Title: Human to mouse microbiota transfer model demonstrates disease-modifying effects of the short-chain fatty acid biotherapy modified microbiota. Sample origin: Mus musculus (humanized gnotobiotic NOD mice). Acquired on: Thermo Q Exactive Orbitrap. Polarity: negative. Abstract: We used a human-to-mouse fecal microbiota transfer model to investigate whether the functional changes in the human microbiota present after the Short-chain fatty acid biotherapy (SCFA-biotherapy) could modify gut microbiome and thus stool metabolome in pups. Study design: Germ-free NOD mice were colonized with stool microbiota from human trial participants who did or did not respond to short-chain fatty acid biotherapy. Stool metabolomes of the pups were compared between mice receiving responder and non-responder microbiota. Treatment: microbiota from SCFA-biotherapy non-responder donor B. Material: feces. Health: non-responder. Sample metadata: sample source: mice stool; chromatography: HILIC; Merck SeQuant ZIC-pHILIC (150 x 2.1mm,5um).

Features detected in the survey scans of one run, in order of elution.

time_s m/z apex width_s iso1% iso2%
567 290.0676 3.2e5 13 - -
568 213.0879 1.1e6 23 - -
568 271.1303 4.5e5 40 - -
568 123.0562 3.4e5 15 - -
568 260.0773 3.1e5 17 - -
569 273.0614 2.7e6 25 - -
569 204.0510 1.6e6 21 - -
569 153.0376 6.3e5 15 - -
569 214.1196 5.3e5 15 - -
569 262.1110 4.0e5 18 - -
569 388.1232 3.7e5 20 - -
569 87.0449 3.7e5 42 - -
570 323.1363 2.8e6 31 - -
570 350.1085 4.4e5 25 - -
570 201.0226 3.3e5 12 - -
571 183.0659 2.2e6 17 - -
571 221.0454 1.0e6 15 - -
571 358.1130 7.7e5 34 - -
571 381.1305 3.8e5 34 - -
571 231.0983 3.7e5 21 - -
571 318.1190 3.7e5 15 - -
571 433.1316 3.1e5 12 - -
572 208.0282 2.1e6 15 - -
572 246.0981 2.1e6 39 - -
572 270.1102 9.7e5 26 - -
572 144.1028 9.1e5 15 - -
572 201.0513 6.1e5 27 - -
572 372.1290 5.2e5 90 - -
572 432.1225 4.8e5 27 - -
572 196.0284 3.9e5 18 - -
572 345.0978 3.8e5 17 - -
572 227.5849 3.7e5 5 - -
572 457.1828 3.4e5 11 - -
572 411.1408 3.2e5 12 - -
573 203.1035 1.0e6 31 - -
573 176.0562 9.5e5 36 - -
573 306.0989 6.5e5 25 - -
573 279.1346 6.3e5 14 - -
573 198.0229 4.9e5 16 - -
573 324.1390 4.6e5 33 - -
